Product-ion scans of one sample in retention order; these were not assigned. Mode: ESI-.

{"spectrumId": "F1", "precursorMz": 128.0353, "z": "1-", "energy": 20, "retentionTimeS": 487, "m_z": [53.2675, 65.0373, 77.8244, 99.9946, 128.0356], "height": [3, 3, 3, 5, 100]}

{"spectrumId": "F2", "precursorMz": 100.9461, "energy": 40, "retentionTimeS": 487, "m_z": [71.3425, 100.9462], "height": [13, 100]}

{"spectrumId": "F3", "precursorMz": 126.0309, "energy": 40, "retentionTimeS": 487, "m_z": [58.7321, 63.2003, 76.8499, 126.0312], "height": [23, 23, 23, 100]}

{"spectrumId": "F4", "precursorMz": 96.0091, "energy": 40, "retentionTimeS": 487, "m_z": [96.0093, 96.0205], "height": [28, 100]}

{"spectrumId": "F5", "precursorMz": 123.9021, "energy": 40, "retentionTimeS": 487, "m_z": [79.9216, 100.8684, 123.9020], "height": [13, 14, 100]}

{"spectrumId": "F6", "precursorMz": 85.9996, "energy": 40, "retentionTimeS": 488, "m_z": [52.2523, 85.9998], "height": [19, 100]}

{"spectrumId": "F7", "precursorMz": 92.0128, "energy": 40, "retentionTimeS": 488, "m_z": [57.2191, 58.4408, 62.3280, 65.0145, 66.0099], "height": [21, 19, 20, 100, 62]}

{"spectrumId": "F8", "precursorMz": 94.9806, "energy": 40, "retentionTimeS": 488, "m_z": [76.9701, 94.9808], "height": [100, 97]}

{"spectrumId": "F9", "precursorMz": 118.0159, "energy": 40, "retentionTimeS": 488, "m_z": [66.0099, 90.0098, 100.9264, 118.0162], "height": [42, 72, 50, 100]}

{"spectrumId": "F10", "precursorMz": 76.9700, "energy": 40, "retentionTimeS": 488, "m_z": [57.8382, 64.5176, 76.9703], "height": [26, 30, 100]}

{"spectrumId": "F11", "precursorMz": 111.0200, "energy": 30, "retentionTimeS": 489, "m_z": [51.1135, 74.3780, 79.5763, 111.0200], "height": [12, 13, 13, 100]}

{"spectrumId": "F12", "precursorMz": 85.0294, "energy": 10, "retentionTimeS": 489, "m_z": [57.9935, 65.0374, 85.0295], "height": [47, 16, 100]}

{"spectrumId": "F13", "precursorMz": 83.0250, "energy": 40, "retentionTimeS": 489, "m_z": [68.0016, 83.0251], "height": [7, 100]}

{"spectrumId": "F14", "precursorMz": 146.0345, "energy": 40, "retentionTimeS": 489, "m_z": [61.9885, 66.0099, 92.0128, 118.0158, 119.0244, 146.0368], "height": [100, 19, 3, 5, 4, 13]}

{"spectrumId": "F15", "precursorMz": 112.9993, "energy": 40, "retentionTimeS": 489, "m_z": [68.9958, 112.9996], "height": [100, 48]}

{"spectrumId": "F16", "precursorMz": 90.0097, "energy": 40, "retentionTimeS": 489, "m_z": [50.9372, 54.5528, 84.4911, 90.0098], "height": [17, 17, 21, 100]}

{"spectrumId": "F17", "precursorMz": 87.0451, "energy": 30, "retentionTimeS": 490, "m_z": [51.5688, 51.9381, 79.2366, 87.0452], "height": [28, 29, 34, 100]}

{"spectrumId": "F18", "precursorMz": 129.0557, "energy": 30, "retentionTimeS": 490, "m_z": [114.7862, 123.3222], "height": [93, 100]}

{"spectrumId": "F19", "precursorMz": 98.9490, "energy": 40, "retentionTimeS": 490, "m_z": [59.0139, 98.9491], "height": [39, 100]}

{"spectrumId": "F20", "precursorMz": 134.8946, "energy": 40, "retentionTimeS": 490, "m_z": [66.0097, 92.0255, 93.0205, 108.0317, 126.0262, 134.8946], "height": [61, 12, 32, 34, 4, 100]}

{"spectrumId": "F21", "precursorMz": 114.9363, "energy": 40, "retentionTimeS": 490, "m_z": [54.8209, 97.9318, 114.9359], "height": [7, 11, 100]}

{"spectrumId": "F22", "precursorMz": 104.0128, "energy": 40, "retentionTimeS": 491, "m_z": [80.2286, 92.0230, 104.0130], "height": [7, 6, 100]}

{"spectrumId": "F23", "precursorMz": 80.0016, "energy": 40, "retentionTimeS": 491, "m_z": [63.6944, 71.8837, 77.9523, 80.0016], "height": [3, 3, 3, 100]}

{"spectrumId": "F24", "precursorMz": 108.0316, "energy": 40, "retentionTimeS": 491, "m_z": [64.0363, 66.0100, 108.0311], "height": [25, 79, 100]}

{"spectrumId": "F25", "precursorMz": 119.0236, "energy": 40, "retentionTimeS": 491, "m_z": [60.9752, 61.9885, 65.0147, 66.0098, 76.9701, 92.0129, 92.0262, 93.0209, 94.9808, 101.0071], "height": [9, 40, 9, 87, 100, 14, 10, 23, 29, 14]}

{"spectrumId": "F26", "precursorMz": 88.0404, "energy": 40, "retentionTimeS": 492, "m_z": [65.5753, 88.0405], "height": [7, 100]}

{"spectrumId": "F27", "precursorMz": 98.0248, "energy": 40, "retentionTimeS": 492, "m_z": [92.5943, 98.0247], "height": [8, 100]}

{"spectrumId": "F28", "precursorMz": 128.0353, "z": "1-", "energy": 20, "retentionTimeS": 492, "m_z": [103.0322, 128.0355], "height": [3, 100]}

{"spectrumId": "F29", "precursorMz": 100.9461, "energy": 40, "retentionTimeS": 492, "m_z": [55.2029, 100.9462], "height": [10, 100]}

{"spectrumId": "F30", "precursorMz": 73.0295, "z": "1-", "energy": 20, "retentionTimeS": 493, "m_z": [57.9940, 68.6886], "height": [100, 80]}

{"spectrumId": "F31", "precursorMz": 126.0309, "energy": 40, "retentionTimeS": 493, "m_z": [51.1473, 54.8609, 56.9196, 77.6853, 126.0312], "height": [24, 24, 21, 28, 100]}

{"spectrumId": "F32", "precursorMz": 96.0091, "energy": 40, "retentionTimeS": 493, "m_z": [55.1759, 69.0094, 96.0091], "height": [11, 18, 100]}

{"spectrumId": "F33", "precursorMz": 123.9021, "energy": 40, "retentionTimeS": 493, "m_z": [123.9023, 124.0077, 124.0406], "height": [100, 26, 22]}

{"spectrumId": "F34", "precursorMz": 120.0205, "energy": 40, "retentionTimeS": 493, "m_z": [61.9884, 66.0098, 93.0207], "height": [33, 15, 100]}

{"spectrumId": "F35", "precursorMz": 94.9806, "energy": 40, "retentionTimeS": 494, "m_z": [69.0067, 76.9700, 94.9806], "height": [8, 80, 100]}

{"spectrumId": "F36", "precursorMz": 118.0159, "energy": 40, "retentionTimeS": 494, "m_z": [66.0098, 90.0101, 100.9266, 118.0160], "height": [6, 39, 13, 100]}

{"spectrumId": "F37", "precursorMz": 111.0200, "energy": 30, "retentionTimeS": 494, "m_z": [53.0531, 99.2382, 111.0199], "height": [12, 12, 100]}

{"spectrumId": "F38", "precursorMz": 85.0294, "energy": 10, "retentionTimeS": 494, "m_z": [57.9934, 85.0293], "height": [53, 100]}

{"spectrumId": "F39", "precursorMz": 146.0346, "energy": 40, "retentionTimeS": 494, "m_z": [61.9884, 66.0098, 92.0130, 118.0161, 119.0240, 146.0361], "height": [100, 22, 3, 2, 6, 18]}

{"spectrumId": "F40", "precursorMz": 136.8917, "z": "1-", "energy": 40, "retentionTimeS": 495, "m_z": [57.4857, 61.5871, 90.0402, 93.0344, 136.8919], "height": [11, 13, 11, 15, 100]}

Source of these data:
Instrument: Thermo Orbitrap Exploris 120
Sample: method: QC scan range m/z 70-160; run type: pooled QC; material: Colon; chromatography: HILIC; Atlantis Premier BEH Z-HILIC Column (2.1 × 100 mm, 1.7 μm)
Project: Untargeted metabolomics of the colon tissues from TIGARf/f mice and TIGARf/fVil1-Cre mice
